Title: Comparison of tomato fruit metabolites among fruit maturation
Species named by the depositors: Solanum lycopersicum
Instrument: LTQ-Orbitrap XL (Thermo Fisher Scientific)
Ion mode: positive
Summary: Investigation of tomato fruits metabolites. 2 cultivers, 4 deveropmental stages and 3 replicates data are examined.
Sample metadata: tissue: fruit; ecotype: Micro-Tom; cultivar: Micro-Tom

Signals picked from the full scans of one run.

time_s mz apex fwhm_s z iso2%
2418 102.091 5.3e5 30 - -
2439 102.091 5.1e5 14 - -
2443 288.253 5.2e5 21 1 -
2455 318.300 1.0e6 17 1 2
2491 236.184 5.8e5 3050 - -
2491 102.091 5.5e5 70 - -
2531 102.091 4.6e5 20 - -
2551 102.091 4.5e5 16 - -
2565 102.091 4.4e5 18 - -
2582 102.091 4.1e5 14 - -
2584 607.265 4.1e5 1706 - -
2610 102.091 4.2e5 26 - -
2624 102.091 4.6e5 20 - -
2638 102.091 4.3e5 26 - -
2738 102.091 4.5e5 14 - -
2742 102.091 4.5e5 12 - -
2756 102.091 4.0e5 10 - -
2770 102.091 4.3e5 18 - -
2827 102.091 4.3e5 24 - -
2845 102.091 4.0e5 10 - -
2852 102.091 4.0e5 18 - -
2872 102.091 4.0e5 15 - -
2874 316.285 6.3e5 21 1 2
3131 228.232 5.8e5 23 1 1
3201 556.442 4.1e5 31 1 4
3213 512.416 4.2e5 33 1 5
3262 254.248 1.1e6 23 1 1
3295 344.316 4.4e5 23 1 3
3299 724.411 5.6e5 21 1 8
3379 702.536 5.4e5 36 1 7
3392 658.510 8.0e5 34 1 7
3400 614.484 1.1e6 36 1 6
3412 570.457 1.2e6 39 1 5
3417 280.263 7.0e5 21 1 2
3425 526.431 1.4e6 39 1 5
3433 482.405 1.3e6 38 1 3
3444 438.379 1.0e6 38 1 3
3454 394.353 4.6e5 42 1 2
3577 256.263 8.3e5 22 1 2
3581 716.552 4.1e5 45 1 10
3590 352.321 5.0e5 31 1 2
3594 672.525 6.2e5 46 1 8
3606 628.499 8.2e5 46 1 6
3617 584.473 1.0e6 46 1 6
3629 540.447 1.1e6 50 1 5
3644 496.421 1.0e6 49 1 4
3660 452.394 8.9e5 49 1 -
3677 408.368 4.9e5 49 1 3
3688 282.279 7.0e6 23 1 2
3998 637.305 2.2e6 19 1 7
3998 654.332 1.3e6 19 1 7
4060 359.316 4.1e5 22 1 -
4463 338.342 9.3e5 24 1 -
5874 139.988 2.9e6 4 1 22
5874 184.986 2.3e6 7 1 39
5874 112.018 1.2e6 4 - -
5874 140.996 6.5e5 7 - -
5874 125.986 4.9e5 4 - -
5875 113.964 4.7e5 4 - -
5875 154.990 4.6e5 4 1 33
5875 167.013 4.6e5 5 1 -
5877 141.959 1.2e6 8 - -
5878 182.985 1.6e6 64 - -
5878 158.003 6.8e5 6 - -
5878 154.990 6.6e5 34 1 23
5883 132.004 5.7e5 11 - -
5884 113.964 6.1e5 25 1 -
5890 201.008 7.0e5 13 - -
5895 132.004 5.5e5 26 - -
5896 158.003 1.2e6 10 - -
5898 201.008 8.6e5 9 - -
5903 201.008 8.6e5 7 - -
5910 154.990 4.2e5 14 - -
5916 158.003 1.0e6 19 - -
5916 132.004 4.8e5 12 - -
5917 141.959 1.3e6 14 - -
5917 201.008 1.0e6 45 - -
5917 113.964 5.4e5 9 - -
5924 113.964 5.2e5 31 - -
5929 102.091 4.2e5 16 - -
5938 158.003 7.8e5 10 - -
5954 102.091 5.0e5 25 - -
5956 141.959 1.1e6 10 - -
5957 201.008 1.1e6 23 - -
5963 141.959 1.0e6 14 - -
5977 158.003 6.7e5 22 - -
5984 102.091 6.7e5 13 - -
5988 141.959 8.2e5 9 - -
